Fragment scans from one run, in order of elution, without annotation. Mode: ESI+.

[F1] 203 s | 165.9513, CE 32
above 60% of base peak: 120.0809. below 5%: 131.0494 103.0544.

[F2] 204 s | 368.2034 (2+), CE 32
above 60% of base peak: 311.6614. 25-60%: 359.1976 302.6561 222.0439 180.0871 170.0423 117.0547. 5-25%: 152.0324 134.0809 70.0654.

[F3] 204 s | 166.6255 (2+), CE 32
above 60% of base peak: 120.0809. 5-25%: 121.0843. below 5%: 131.0491 103.0545.

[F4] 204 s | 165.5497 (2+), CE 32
above 60% of base peak: 120.0810. below 5%: 131.0496 103.0545.

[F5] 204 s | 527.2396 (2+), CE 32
above 60% of base peak: 200.1395. 25-60%: 826.3448 228.1343 213.0984 110.0716 88.0394 86.0965. 5-25%: 183.1131 155.1179 87.0554.

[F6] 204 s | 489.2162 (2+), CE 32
above 60% of base peak: 187.0714 129.1024. 25-60%: 661.3165 489.2159 262.1407 159.0764 141.0659 130.0501 84.0809 84.0446.

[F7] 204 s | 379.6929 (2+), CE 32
above 60% of base peak: 361.6828. 25-60%: 370.6901 362.1841 305.1405 110.0716 102.0554 86.0967 84.0447 70.0654. 5-25%: 482.2939.

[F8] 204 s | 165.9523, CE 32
above 60% of base peak: 120.0809. below 5%: 131.0495 103.0545.

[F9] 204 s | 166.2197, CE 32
above 60% of base peak: 120.0809. below 5%: 131.0492 121.0842 103.0543.

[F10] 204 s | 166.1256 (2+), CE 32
above 60% of base peak: 120.0809. below 5%: 131.0494 103.0545.

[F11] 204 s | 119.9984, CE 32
above 60% of base peak: 103.0543. 25-60%: 93.0699. 5-25%: 91.0545. below 5%: 118.0651.

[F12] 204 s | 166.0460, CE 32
above 60% of base peak: 120.0809. below 5%: 131.0491 103.0543.

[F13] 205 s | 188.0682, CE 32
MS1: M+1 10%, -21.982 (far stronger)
above 60% of base peak: 188.0686. 5-25%: 84.4272.

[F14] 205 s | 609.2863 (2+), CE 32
above 60% of base peak: 609.2867. 25-60%: 129.1023. 5-25%: 240.1358 234.1080 186.1240 147.0764 130.0500 102.0550 84.0809 84.0443.

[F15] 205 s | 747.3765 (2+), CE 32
above 60% of base peak: 747.3795. 5-25%: 1147.5304 574.2684 347.2295 129.1024 110.0713. below 5%: 738.3786 694.8496 638.3121 574.7640.

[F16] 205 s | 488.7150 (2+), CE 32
above 60% of base peak: 488.7150 187.0713 129.1022. 25-60%: 661.3148 262.1397 159.0770 141.0659 130.0497 84.0809 84.0446.

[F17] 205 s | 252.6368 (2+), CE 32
above 60% of base peak: 129.1023 86.0964 84.0444. 25-60%: 226.1183 120.0807 84.0808. 5-25%: 355.1628 156.0767 132.1023 70.0655.

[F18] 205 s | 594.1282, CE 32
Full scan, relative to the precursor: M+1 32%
above 60% of base peak: 210.0502. 5-25%: 594.1303 110.0717. below 5%: 407.0673 302.7689 211.0546 138.1425 129.1034.

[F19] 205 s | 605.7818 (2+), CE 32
above 60% of base peak: 605.7822. 25-60%: 492.2215 200.1389 86.0967. 5-25%: 983.4099 597.2643 557.2744 369.1991 129.1026 110.0712.

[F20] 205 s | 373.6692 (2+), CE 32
above 60% of base peak: 129.1025 84.0445. 25-60%: 417.5569 181.0603 110.0716 106.0502 86.0965 84.0810. 5-25%: 101.0708 88.0393.

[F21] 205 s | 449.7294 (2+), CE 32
above 60% of base peak: 327.6699. 25-60%: 449.7339 328.1707 110.0712 70.0650. 5-25%: 318.0801 147.0752 130.0498 129.1024 120.0807.

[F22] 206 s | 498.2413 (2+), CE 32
above 60% of base peak: 129.1020 110.0716 86.0964. 25-60%: 574.2655 463.9043 463.5738 106.0502 101.0711 84.0805 84.0445.

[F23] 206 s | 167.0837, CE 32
above 60% of base peak: 121.0843. 5-25%: 120.0808. below 5%: 132.0522.

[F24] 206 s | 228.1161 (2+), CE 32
above 60% of base peak: 156.0770. 25-60%: 183.9122 110.0714 70.0289. 5-25%: 340.1967 269.1606 211.1079 159.0766 86.0966 74.0237.

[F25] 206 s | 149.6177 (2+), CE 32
above 60% of base peak: 103.0885 94.0648 89.0730. 25-60%: 112.1122 105.9348 103.0544 93.0695 82.0653. 5-25%: 84.9600 84.0807.

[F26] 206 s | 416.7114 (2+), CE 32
above 60% of base peak: 416.7118 407.7065. 25-60%: 408.2057 389.6954 351.1635 86.0965 84.0445. 5-25%: 390.1977 360.1683 102.0548.

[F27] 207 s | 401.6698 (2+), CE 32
above 60% of base peak: 392.7018. 25-60%: 393.2055 336.1593 116.0704 87.0552 86.0965 84.0444 70.0652. 5-25%: 374.6915 185.0565.

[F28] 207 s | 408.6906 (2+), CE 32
above 60% of base peak: 408.6906 129.1022. 25-60%: 136.0755 84.0808 84.0444. 5-25%: 373.1702 328.1133 262.1405 240.1344 72.0807.

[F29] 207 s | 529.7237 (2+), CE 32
above 60% of base peak: 445.2396 244.0922 129.1022. 25-60%: 704.3204 532.2762 355.1246 261.1557 227.0661 186.1242 84.0445.

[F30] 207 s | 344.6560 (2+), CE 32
above 60% of base peak: 132.1022 70.0655. 25-60%: 258.1484 145.0617 110.0733 86.0965. 5-25%: 287.6518 219.1316 136.0761 84.0810.

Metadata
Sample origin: Homo sapiens
Acquired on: Thermo Q Exactive HF-X Orbitrap
Preparation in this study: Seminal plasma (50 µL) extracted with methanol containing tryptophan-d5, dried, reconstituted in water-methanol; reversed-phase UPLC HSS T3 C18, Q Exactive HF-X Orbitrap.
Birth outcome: Live birth
Material: seminal plasma
Clinical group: low semen quality
Sample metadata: seminal quality: LSQ
Title: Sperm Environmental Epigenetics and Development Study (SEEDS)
